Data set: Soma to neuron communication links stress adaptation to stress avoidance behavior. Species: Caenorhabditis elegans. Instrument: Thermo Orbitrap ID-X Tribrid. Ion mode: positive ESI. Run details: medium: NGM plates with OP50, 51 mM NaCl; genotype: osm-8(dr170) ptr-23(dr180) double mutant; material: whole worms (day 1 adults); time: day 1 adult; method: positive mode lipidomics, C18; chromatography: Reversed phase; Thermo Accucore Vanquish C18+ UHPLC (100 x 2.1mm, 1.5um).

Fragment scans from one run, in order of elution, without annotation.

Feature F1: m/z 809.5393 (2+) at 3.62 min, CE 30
Peak | m/e | Height %
1 | 166.1591 | 8
2 | 184.0732 | 22
3 | 184.1694 | 22
4 | 202.1075 | 11
5 | 302.1960 | 7
6 | 385.2699 | 13
7 | 476.3159 | 7
8 | 517.3577 | 10
9 | 617.9067 | 14
10 | 618.4094 | 9
11 | 658.9451 | 19
12 | 659.4490 | 10
13 | 759.4943 | 6
14 | 809.5395 | 100
15 | 1151.7341 | 13
16 | 1152.7365 | 7
17 | 1434.9106 | 17
18 | 1435.9060 | 12

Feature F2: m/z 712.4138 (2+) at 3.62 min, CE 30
Peak | m/e | Height %
1 | 184.0733 | 100
2 | 202.1071 | 9
3 | 216.1227 | 33
4 | 284.6830 | 5
5 | 285.1833 | 5
6 | 298.2017 | 9
7 | 360.1665 | 4
8 | 391.7450 | 6
9 | 485.2849 | 4
10 | 499.3017 | 4
11 | 504.8040 | 4
12 | 529.3505 | 5
13 | 605.3521 | 8
14 | 605.8572 | 7
15 | 653.3421 | 6
16 | 712.4189 | 29
17 | 843.4503 | 4
18 | 1126.6221 | 7

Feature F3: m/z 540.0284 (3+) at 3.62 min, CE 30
Peak | m/e | Height %
1 | 184.1685 | 18
2 | 202.1074 | 41
3 | 284.1851 | 16
4 | 284.6839 | 11
5 | 285.1831 | 12
6 | 334.7277 | 60
7 | 335.2293 | 26
8 | 375.7679 | 18
9 | 476.3168 | 25
10 | 476.8203 | 17
11 | 485.2872 | 18
12 | 506.6671 | 12
13 | 540.0292 | 100
14 | 585.3776 | 29
15 | 717.9609 | 26
16 | 718.4574 | 21
17 | 868.5555 | 17
18 | 869.5594 | 11

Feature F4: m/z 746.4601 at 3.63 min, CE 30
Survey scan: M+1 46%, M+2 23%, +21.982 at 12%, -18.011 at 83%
Peak | m/e | Height %
1 | 84.0808 | 2
2 | 86.0966 | 3
3 | 89.0596 | 6
4 | 123.1170 | 4
5 | 133.0859 | 4
6 | 146.1179 | 4
7 | 184.0731 | 100
8 | 185.0757 | 3
9 | 202.1072 | 4
10 | 216.1230 | 3
11 | 563.3711 | 7
12 | 746.4547 | 3

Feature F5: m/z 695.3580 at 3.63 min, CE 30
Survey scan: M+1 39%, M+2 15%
Peak | m/e | Height %
1 | 122.1154 | 7
2 | 168.0005 | 7
3 | 184.0733 | 100
4 | 185.0772 | 8
5 | 330.2191 | 7
6 | 511.3430 | 9
7 | 512.3408 | 19
8 | 636.3427 | 10

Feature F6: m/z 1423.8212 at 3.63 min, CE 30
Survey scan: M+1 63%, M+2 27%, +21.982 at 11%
Peak | m/e | Height %
1 | 159.0655 | 16
2 | 166.1601 | 20
3 | 184.0740 | 24
4 | 216.1226 | 77
5 | 285.1826 | 14
6 | 298.2005 | 24
7 | 360.1654 | 29
8 | 385.4720 | 8
9 | 499.3019 | 20
10 | 581.3807 | 12
11 | 643.3453 | 10
12 | 864.5684 | 12
13 | 926.5266 | 11
14 | 988.0462 | 9
15 | 1209.7079 | 22
16 | 1266.6725 | 8
17 | 1341.7606 | 9
18 | 1423.8212 | 100

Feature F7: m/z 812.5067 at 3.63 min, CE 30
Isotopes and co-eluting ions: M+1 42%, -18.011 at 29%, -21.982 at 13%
Peak | m/e | Height %
1 | 86.0962 | 4
2 | 184.0732 | 100
3 | 185.0771 | 3
4 | 812.5084 | 4

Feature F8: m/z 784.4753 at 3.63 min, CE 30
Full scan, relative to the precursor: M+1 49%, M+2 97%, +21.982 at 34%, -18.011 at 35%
Peak | m/e | Height %
1 | 86.0967 | 4
2 | 184.0731 | 100
3 | 185.0757 | 2
4 | 601.3845 | 3
5 | 784.4695 | 3

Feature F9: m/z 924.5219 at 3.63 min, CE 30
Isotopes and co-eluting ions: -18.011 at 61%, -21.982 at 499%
Peak | m/e | Height %
1 | 144.1017 | 3
2 | 184.0731 | 100
3 | 185.0765 | 3
4 | 216.1227 | 3

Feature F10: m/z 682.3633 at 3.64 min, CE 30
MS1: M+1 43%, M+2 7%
Peak | m/e | Height %
1 | 142.8239 | 3
2 | 162.1472 | 3
3 | 184.0730 | 38
4 | 323.9919 | 2
5 | 337.0256 | 4
6 | 393.0862 | 10
7 | 451.3494 | 3
8 | 499.3439 | 5
9 | 507.4200 | 3
10 | 525.1811 | 32
11 | 581.2432 | 100
12 | 582.2447 | 14
13 | 583.2534 | 5
14 | 623.3368 | 4
15 | 637.3051 | 63
16 | 638.3104 | 8
17 | 639.3104 | 4
18 | 682.3541 | 4

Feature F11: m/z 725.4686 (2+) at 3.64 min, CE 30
Peak | m/e | Height %
1 | 166.1588 | 10
2 | 184.0732 | 30
3 | 202.1072 | 22
4 | 216.1228 | 66
5 | 284.1854 | 10
6 | 285.1817 | 12
7 | 298.2010 | 11
8 | 385.2699 | 10
9 | 476.3168 | 11
10 | 485.2864 | 12
11 | 517.3560 | 11
12 | 517.8590 | 10
13 | 617.9070 | 17
14 | 618.4088 | 14
15 | 725.4680 | 100
16 | 1151.7288 | 14
17 | 1265.7632 | 17
18 | 1266.7635 | 14

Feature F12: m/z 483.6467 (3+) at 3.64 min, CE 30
Peak | m/e | Height %
1 | 202.1073 | 78
2 | 216.1230 | 89
3 | 284.1844 | 44
4 | 284.6836 | 31
5 | 285.1843 | 28
6 | 334.7276 | 63
7 | 335.2294 | 28
8 | 391.7445 | 51
9 | 392.2451 | 20
10 | 412.2727 | 50
11 | 412.6082 | 34
12 | 412.9424 | 22
13 | 483.6458 | 100
14 | 485.2845 | 43
15 | 576.8718 | 16
16 | 585.3737 | 41
17 | 633.3866 | 29
18 | 699.4053 | 23

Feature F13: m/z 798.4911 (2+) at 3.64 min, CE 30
Peak | m/e | Height %
1 | 184.0732 | 100
2 | 798.4902 | 11

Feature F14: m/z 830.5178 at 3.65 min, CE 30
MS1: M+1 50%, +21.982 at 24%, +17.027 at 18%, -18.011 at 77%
Peak | m/e | Height %
1 | 124.9998 | 2
2 | 184.0733 | 100
3 | 185.0768 | 2
4 | 784.4781 | 3
5 | 830.5219 | 3

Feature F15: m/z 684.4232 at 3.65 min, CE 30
Peak | m/e | Height %
1 | 74.0112 | 3
2 | 86.0965 | 7
3 | 146.9821 | 5
4 | 184.0527 | 5
5 | 184.0732 | 100
6 | 229.7562 | 3
7 | 426.6931 | 3
8 | 501.3597 | 18
9 | 536.4102 | 3
10 | 583.2484 | 9
11 | 625.3393 | 12
12 | 639.3078 | 5
13 | 684.4271 | 7

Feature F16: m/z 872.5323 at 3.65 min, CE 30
Peak | m/e | Height %
1 | 184.0732 | 100
2 | 185.0766 | 4
3 | 872.5390 | 3

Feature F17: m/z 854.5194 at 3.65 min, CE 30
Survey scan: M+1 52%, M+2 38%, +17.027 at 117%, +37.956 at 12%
Peak | m/e | Height %
1 | 184.0732 | 100
2 | 185.0770 | 4

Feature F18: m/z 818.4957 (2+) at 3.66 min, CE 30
Peak | m/e | Height %
1 | 184.0732 | 100
2 | 185.0769 | 5
3 | 818.5069 | 5

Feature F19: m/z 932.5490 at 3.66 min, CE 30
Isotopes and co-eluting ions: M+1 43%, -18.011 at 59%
Peak | m/e | Height %
1 | 184.0732 | 100

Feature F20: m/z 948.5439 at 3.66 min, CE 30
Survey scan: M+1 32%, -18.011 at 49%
Peak | m/e | Height %
1 | 125.0000 | 3
2 | 184.0732 | 100
3 | 185.0782 | 2
4 | 222.0919 | 2

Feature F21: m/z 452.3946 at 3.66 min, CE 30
Peak | m/e | Height %
1 | 66.9346 | 31
2 | 67.8948 | 29
3 | 84.0176 | 27
4 | 89.0596 | 78
5 | 102.1276 | 51
6 | 133.0860 | 100
7 | 184.0737 | 76
8 | 239.1485 | 79
9 | 338.8461 | 35

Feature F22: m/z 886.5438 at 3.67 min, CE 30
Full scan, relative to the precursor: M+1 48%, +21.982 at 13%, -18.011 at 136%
Peak | m/e | Height %
1 | 184.0731 | 100
2 | 185.0770 | 2

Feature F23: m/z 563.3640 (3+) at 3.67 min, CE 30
Peak | m/e | Height %
1 | 202.1069 | 53
2 | 216.1231 | 68
3 | 284.1866 | 16
4 | 284.6842 | 18
5 | 285.1841 | 19
6 | 312.7148 | 59
7 | 313.2162 | 17
8 | 325.7229 | 15
9 | 341.2449 | 23
10 | 424.9576 | 16
11 | 454.3013 | 19
12 | 485.2853 | 31
13 | 491.9903 | 19
14 | 492.3228 | 24
15 | 541.3506 | 20
16 | 563.3630 | 100
17 | 695.9485 | 20
18 | 696.4462 | 17

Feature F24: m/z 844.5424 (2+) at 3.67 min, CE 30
Peak | m/e | Height %
1 | 166.1585 | 16
2 | 184.0731 | 100
3 | 202.1073 | 16
4 | 216.1229 | 24
5 | 285.1822 | 9
6 | 298.2016 | 20
7 | 312.7146 | 15
8 | 341.2423 | 9
9 | 423.3215 | 12
10 | 454.3036 | 10
11 | 485.2859 | 8
12 | 636.9315 | 7
13 | 715.9642 | 10
14 | 778.5222 | 7
15 | 844.5415 | 86
16 | 1107.7039 | 9
17 | 1390.8856 | 13
18 | 1391.8785 | 7

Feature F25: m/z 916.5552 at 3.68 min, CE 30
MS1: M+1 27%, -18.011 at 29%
Peak | m/e | Height %
1 | 184.0731 | 100
2 | 185.0769 | 3
3 | 916.5597 | 2

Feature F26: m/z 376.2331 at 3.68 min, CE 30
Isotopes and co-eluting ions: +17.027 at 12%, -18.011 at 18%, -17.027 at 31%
Peak | m/e | Height %
1 | 52.8045 | 52
2 | 84.2149 | 62
3 | 85.6015 | 56
4 | 88.1120 | 100
5 | 113.0595 | 52
6 | 184.0733 | 71
7 | 228.4633 | 57

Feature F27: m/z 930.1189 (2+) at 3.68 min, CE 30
Peak | m/e | Height %
1 | 166.1587 | 15
2 | 184.0731 | 100
3 | 184.1691 | 17
4 | 202.1079 | 10
5 | 284.1859 | 6
6 | 285.1827 | 9
7 | 341.2428 | 16
8 | 367.2597 | 9
9 | 423.3224 | 6
10 | 517.8571 | 5
11 | 618.4018 | 5
12 | 659.4479 | 7
13 | 737.9794 | 6
14 | 759.9983 | 9
15 | 779.0184 | 10
16 | 894.5704 | 26
17 | 930.1176 | 70
18 | 1435.9230 | 10

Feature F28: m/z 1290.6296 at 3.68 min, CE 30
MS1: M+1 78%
Peak | m/e | Height %
1 | 184.0731 | 2
2 | 337.0223 | 3
3 | 393.0864 | 5
4 | 525.1799 | 17
5 | 581.2430 | 100
6 | 582.2455 | 8
7 | 637.3049 | 96
8 | 638.3111 | 8

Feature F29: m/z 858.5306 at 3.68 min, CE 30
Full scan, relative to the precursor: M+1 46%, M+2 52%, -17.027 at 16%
Peak | m/e | Height %
1 | 124.9997 | 2
2 | 184.0732 | 100
3 | 185.0766 | 3

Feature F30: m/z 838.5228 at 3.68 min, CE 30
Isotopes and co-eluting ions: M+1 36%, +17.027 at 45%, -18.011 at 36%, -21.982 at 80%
Peak | m/e | Height %
1 | 184.0732 | 100
2 | 185.0765 | 5
3 | 838.5237 | 3

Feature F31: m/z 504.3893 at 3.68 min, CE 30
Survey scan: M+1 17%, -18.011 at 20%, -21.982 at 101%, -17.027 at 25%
Peak | m/e | Height %
1 | 59.0604 | 100
2 | 101.1041 | 32
3 | 175.1545 | 35
4 | 212.2183 | 36
5 | 261.1104 | 41
6 | 392.9662 | 30

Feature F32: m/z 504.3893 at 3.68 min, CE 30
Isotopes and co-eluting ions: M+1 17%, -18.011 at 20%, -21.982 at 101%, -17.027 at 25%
Peak | m/e | Height %
1 | 59.0603 | 91
2 | 88.1120 | 100
3 | 323.6997 | 50
4 | 381.3022 | 51

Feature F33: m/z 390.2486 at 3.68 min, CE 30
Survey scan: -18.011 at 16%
Peak | m/e | Height %
1 | 88.1117 | 48
2 | 149.0240 | 100
3 | 177.8268 | 42
4 | 265.0104 | 50
5 | 349.4256 | 46

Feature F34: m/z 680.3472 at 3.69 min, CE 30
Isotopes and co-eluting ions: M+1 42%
Peak | m/e | Height %
1 | 102.0912 | 3
2 | 184.0731 | 49
3 | 185.0761 | 2
4 | 337.0237 | 6
5 | 393.0880 | 8
6 | 469.1177 | 3
7 | 489.3580 | 2
8 | 525.1794 | 27
9 | 581.2422 | 100
10 | 582.2478 | 7
11 | 637.3049 | 50
12 | 638.3101 | 5

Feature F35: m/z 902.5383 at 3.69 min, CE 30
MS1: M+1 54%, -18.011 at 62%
Peak | m/e | Height %
1 | 124.9997 | 2
2 | 184.0731 | 100
3 | 185.0765 | 3

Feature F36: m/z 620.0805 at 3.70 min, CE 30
Peak | m/e | Height %
1 | 84.0806 | 2
2 | 86.0962 | 3
3 | 123.1167 | 3
4 | 184.0731 | 100
5 | 202.1073 | 4
6 | 312.7137 | 2
7 | 479.3354 | 3

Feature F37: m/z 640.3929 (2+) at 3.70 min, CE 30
Peak | m/e | Height %
1 | 184.0734 | 20
2 | 202.1072 | 22
3 | 216.1229 | 100
4 | 284.1870 | 12
5 | 284.6834 | 11
6 | 285.1839 | 13
7 | 298.2012 | 19
8 | 325.7214 | 13
9 | 391.7432 | 22
10 | 432.7819 | 21
11 | 485.2855 | 14
12 | 528.1885 | 14
13 | 533.3321 | 35
14 | 533.8316 | 13
15 | 583.2499 | 16
16 | 584.2516 | 50
17 | 699.4040 | 13
18 | 982.5829 | 26

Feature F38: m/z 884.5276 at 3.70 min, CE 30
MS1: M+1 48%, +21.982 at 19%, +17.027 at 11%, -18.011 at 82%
Peak | m/e | Height %
1 | 124.9997 | 2
2 | 184.0732 | 100
3 | 185.0763 | 3
4 | 884.5366 | 2

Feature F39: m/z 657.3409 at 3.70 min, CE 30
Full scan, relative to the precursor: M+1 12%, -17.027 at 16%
Peak | m/e | Height %
1 | 139.1348 | 7
2 | 184.0727 | 37
3 | 214.1168 | 6
4 | 337.0204 | 7
5 | 491.9532 | 7
6 | 515.3683 | 8
7 | 516.3748 | 13
8 | 527.1879 | 20
9 | 528.1893 | 17
10 | 582.2533 | 14
11 | 583.2501 | 81
12 | 584.2501 | 100
13 | 639.3143 | 22
14 | 640.3142 | 60

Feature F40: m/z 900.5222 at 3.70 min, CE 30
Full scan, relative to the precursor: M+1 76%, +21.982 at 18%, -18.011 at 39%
Peak | m/e | Height %
1 | 184.0731 | 100
2 | 185.0759 | 3
3 | 717.4663 | 3

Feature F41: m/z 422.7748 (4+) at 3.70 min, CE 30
Peak | m/e | Height %
1 | 284.3481 | 83
2 | 284.6888 | 87
3 | 323.2693 | 100
4 | 381.7117 | 91
5 | 493.5902 | 99

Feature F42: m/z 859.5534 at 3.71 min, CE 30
Peak | m/e | Height %
1 | 124.9994 | 3
2 | 184.0731 | 100
3 | 185.0764 | 10
4 | 202.1069 | 2

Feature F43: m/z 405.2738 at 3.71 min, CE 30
Peak | m/e | Height %
1 | 95.0142 | 33
2 | 102.0914 | 78
3 | 109.1017 | 59
4 | 123.1169 | 100
5 | 193.1392 | 43
6 | 202.1077 | 59
7 | 284.6840 | 42
8 | 317.7884 | 37

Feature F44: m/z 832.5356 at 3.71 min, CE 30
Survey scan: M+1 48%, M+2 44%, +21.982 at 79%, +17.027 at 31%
Peak | m/e | Height %
1 | 184.0731 | 100
2 | 185.0768 | 3
3 | 786.4937 | 2
4 | 832.5370 | 4

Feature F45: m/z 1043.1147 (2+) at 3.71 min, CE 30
Peak | m/e | Height %
1 | 184.0734 | 15
2 | 216.1236 | 25
3 | 367.2628 | 9
4 | 476.3200 | 9
5 | 517.3605 | 15
6 | 617.9113 | 10
7 | 618.4021 | 8
8 | 724.9683 | 100
9 | 725.4688 | 91
10 | 725.9714 | 32
11 | 1008.6176 | 6
12 | 1151.7076 | 10

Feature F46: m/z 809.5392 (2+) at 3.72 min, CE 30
Peak | m/e | Height %
1 | 166.1587 | 7
2 | 184.0732 | 22
3 | 184.1693 | 33
4 | 202.1072 | 9
5 | 285.1815 | 7
6 | 385.2698 | 12
7 | 517.3568 | 10
8 | 617.9062 | 12
9 | 618.4080 | 9
10 | 658.9453 | 20
11 | 659.4468 | 13
12 | 759.4976 | 10
13 | 759.9969 | 7
14 | 809.5396 | 100
15 | 1151.7313 | 13
16 | 1152.7321 | 7
17 | 1434.9114 | 10
18 | 1435.8992 | 8

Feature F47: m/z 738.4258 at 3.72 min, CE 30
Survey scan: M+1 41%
Peak | m/e | Height %
1 | 102.1275 | 100
2 | 184.0731 | 29

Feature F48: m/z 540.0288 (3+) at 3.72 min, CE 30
Peak | m/e | Height %
1 | 184.1694 | 15
2 | 202.1064 | 20
3 | 284.1848 | 10
4 | 284.6826 | 18
5 | 285.1833 | 9
6 | 327.2010 | 10
7 | 334.7279 | 49
8 | 335.2274 | 14
9 | 375.7673 | 15
10 | 476.3180 | 20
11 | 476.8198 | 14
12 | 485.2848 | 14
13 | 506.6629 | 15
14 | 507.0001 | 10
15 | 540.0284 | 100
16 | 585.3745 | 25
17 | 717.9580 | 16
18 | 868.5439 | 15

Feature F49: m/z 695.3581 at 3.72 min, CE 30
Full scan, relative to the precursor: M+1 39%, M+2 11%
Peak | m/e | Height %
1 | 123.8869 | 6
2 | 184.0731 | 100
3 | 185.0766 | 8
4 | 202.1068 | 12
5 | 219.0875 | 7
6 | 483.9818 | 7
7 | 608.3039 | 6

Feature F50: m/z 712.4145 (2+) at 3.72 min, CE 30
Peak | m/e | Height %
1 | 184.0520 | 4
2 | 184.0731 | 100
3 | 185.0771 | 3
4 | 529.3469 | 3
5 | 653.3414 | 4

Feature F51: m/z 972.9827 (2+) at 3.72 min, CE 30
Peak | m/e | Height %
1 | 184.0735 | 2
2 | 393.0854 | 2
3 | 525.1813 | 11
4 | 526.1819 | 3
5 | 581.2426 | 66
6 | 582.2459 | 21
7 | 583.2526 | 2
8 | 637.3047 | 100
9 | 638.3085 | 36
10 | 639.3126 | 5

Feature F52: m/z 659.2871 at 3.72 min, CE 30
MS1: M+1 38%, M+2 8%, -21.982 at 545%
Peak | m/e | Height %
1 | 86.0958 | 3
2 | 133.0853 | 2
3 | 184.0731 | 100
4 | 185.0756 | 2
5 | 598.3481 | 3
6 | 659.2889 | 9

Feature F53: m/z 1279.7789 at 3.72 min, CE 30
Peak | m/e | Height %
1 | 159.0644 | 8
2 | 166.1588 | 21
3 | 202.1074 | 7
4 | 216.1228 | 100
5 | 242.1384 | 5
6 | 285.1805 | 14
7 | 298.2013 | 30
8 | 324.2181 | 4
9 | 367.2589 | 7
10 | 499.3013 | 19
11 | 581.3787 | 13
12 | 782.4750 | 11
13 | 864.5607 | 15
14 | 865.5571 | 3
15 | 1065.6603 | 17
16 | 1066.6508 | 3
17 | 1147.7421 | 4
18 | 1279.7789 | 92

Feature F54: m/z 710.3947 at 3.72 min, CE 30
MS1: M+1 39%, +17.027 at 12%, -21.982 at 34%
Peak | m/e | Height %
1 | 116.9846 | 3
2 | 184.0733 | 100
3 | 527.3632 | 10
4 | 604.3659 | 4
5 | 651.3539 | 5

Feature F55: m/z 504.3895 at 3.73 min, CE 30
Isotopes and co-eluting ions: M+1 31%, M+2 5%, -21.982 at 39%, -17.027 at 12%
Peak | m/e | Height %
1 | 59.0602 | 100
2 | 77.3291 | 16
3 | 89.6872 | 17
4 | 91.9907 | 18
5 | 105.3395 | 15
6 | 118.4931 | 19
7 | 244.8854 | 20

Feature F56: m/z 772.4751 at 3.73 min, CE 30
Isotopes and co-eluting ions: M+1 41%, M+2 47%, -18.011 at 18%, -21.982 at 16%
Peak | m/e | Height %
1 | 86.0964 | 3
2 | 184.0731 | 100
3 | 772.4713 | 5

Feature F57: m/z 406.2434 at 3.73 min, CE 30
Peak | m/e | Height %
1 | 58.6069 | 45
2 | 123.1171 | 89
3 | 184.0728 | 100
4 | 228.2449 | 49

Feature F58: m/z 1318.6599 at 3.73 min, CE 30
Peak | m/e | Height %
1 | 184.0738 | 14
2 | 193.9929 | 9
3 | 446.1234 | 9
4 | 525.1852 | 12
5 | 581.2442 | 100
6 | 637.3052 | 99
7 | 682.3629 | 10

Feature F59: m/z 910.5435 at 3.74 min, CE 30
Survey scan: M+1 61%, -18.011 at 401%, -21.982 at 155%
Peak | m/e | Height %
1 | 184.0731 | 100
2 | 185.0773 | 5
3 | 202.1084 | 2
4 | 462.3265 | 2
5 | 727.4742 | 2

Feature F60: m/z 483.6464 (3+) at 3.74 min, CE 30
Peak | m/e | Height %
1 | 184.1699 | 18
2 | 202.1074 | 35
3 | 216.1224 | 73
4 | 284.1839 | 32
5 | 284.6836 | 60
6 | 285.1862 | 16
7 | 334.7277 | 76
8 | 335.2311 | 16
9 | 391.7420 | 44
10 | 392.2446 | 26
11 | 412.2734 | 44
12 | 412.6081 | 29
13 | 483.6459 | 100
14 | 485.2852 | 38
15 | 576.3718 | 21
16 | 576.8706 | 17
17 | 585.3757 | 38
18 | 699.4122 | 21

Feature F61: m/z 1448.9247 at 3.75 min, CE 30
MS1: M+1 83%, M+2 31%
Peak | m/e | Height %
1 | 166.1590 | 13
2 | 184.1694 | 28
3 | 202.1072 | 7
4 | 216.1227 | 20
5 | 285.1814 | 14
6 | 298.2017 | 9
7 | 367.2585 | 7
8 | 385.2701 | 10
9 | 467.3468 | 8
10 | 499.2996 | 9
11 | 581.3810 | 7
12 | 668.4484 | 7
13 | 782.4776 | 7
14 | 951.6318 | 6
15 | 1065.6615 | 7
16 | 1147.7399 | 6
17 | 1348.8306 | 6
18 | 1448.9240 | 100

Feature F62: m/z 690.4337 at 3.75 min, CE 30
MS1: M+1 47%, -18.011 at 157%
Peak | m/e | Height %
1 | 86.0966 | 3
2 | 184.0732 | 100
3 | 185.0769 | 4
4 | 690.4417 | 5

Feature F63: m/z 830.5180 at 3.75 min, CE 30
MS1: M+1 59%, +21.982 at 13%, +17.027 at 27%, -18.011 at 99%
Peak | m/e | Height %
1 | 124.9998 | 2
2 | 184.0731 | 100
3 | 185.0766 | 3
4 | 830.5296 | 3

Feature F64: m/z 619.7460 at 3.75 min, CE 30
Peak | m/e | Height %
1 | 86.0962 | 3
2 | 184.0730 | 100
3 | 202.1075 | 2

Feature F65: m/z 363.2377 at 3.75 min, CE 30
Peak | m/e | Height %
1 | 68.9910 | 38
2 | 123.1167 | 74
3 | 143.0940 | 100
4 | 202.1069 | 87

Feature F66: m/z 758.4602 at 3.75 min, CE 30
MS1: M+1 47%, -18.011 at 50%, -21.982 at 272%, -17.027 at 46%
Peak | m/e | Height %
1 | 86.0964 | 5
2 | 184.0732 | 100
3 | 185.0772 | 4
4 | 575.3922 | 4
5 | 699.3907 | 3
6 | 758.4650 | 5

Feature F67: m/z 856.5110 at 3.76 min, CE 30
Peak | m/e | Height %
1 | 124.9997 | 2
2 | 184.0731 | 100
3 | 185.0764 | 3

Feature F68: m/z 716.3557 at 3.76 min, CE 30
Peak | m/e | Height %
1 | 89.0600 | 7
2 | 120.0571 | 27
3 | 123.1168 | 4
4 | 133.0856 | 5
5 | 177.1136 | 2
6 | 184.0731 | 100
7 | 185.0768 | 3

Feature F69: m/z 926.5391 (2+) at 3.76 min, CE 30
Peak | m/e | Height %
1 | 166.1595 | 2
2 | 184.0731 | 100
3 | 185.0765 | 3
4 | 216.1230 | 5
5 | 298.2001 | 2
6 | 926.5264 | 10

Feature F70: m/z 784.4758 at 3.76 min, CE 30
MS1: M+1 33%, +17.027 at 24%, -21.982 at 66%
Peak | m/e | Height %
1 | 86.0962 | 3
2 | 104.1070 | 2
3 | 184.0731 | 100
4 | 185.0761 | 2
5 | 784.4767 | 2

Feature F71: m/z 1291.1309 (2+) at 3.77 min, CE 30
Peak | m/e | Height %
1 | 525.1815 | 8
2 | 581.2424 | 59
3 | 582.2456 | 14
4 | 637.3051 | 100
5 | 638.3093 | 31

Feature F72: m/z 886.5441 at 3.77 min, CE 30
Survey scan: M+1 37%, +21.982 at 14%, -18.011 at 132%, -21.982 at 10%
Peak | m/e | Height %
1 | 124.9995 | 2
2 | 184.0731 | 100
3 | 185.0764 | 3
4 | 886.5378 | 2

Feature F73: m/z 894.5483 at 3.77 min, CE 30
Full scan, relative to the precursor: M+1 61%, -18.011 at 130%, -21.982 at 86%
Peak | m/e | Height %
1 | 124.9996 | 2
2 | 184.0731 | 100
3 | 185.0767 | 4
4 | 711.4707 | 3
5 | 848.5128 | 2
6 | 894.5413 | 3

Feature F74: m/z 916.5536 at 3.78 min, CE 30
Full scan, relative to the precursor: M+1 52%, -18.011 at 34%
Peak | m/e | Height %
1 | 184.0732 | 100
2 | 185.0771 | 3
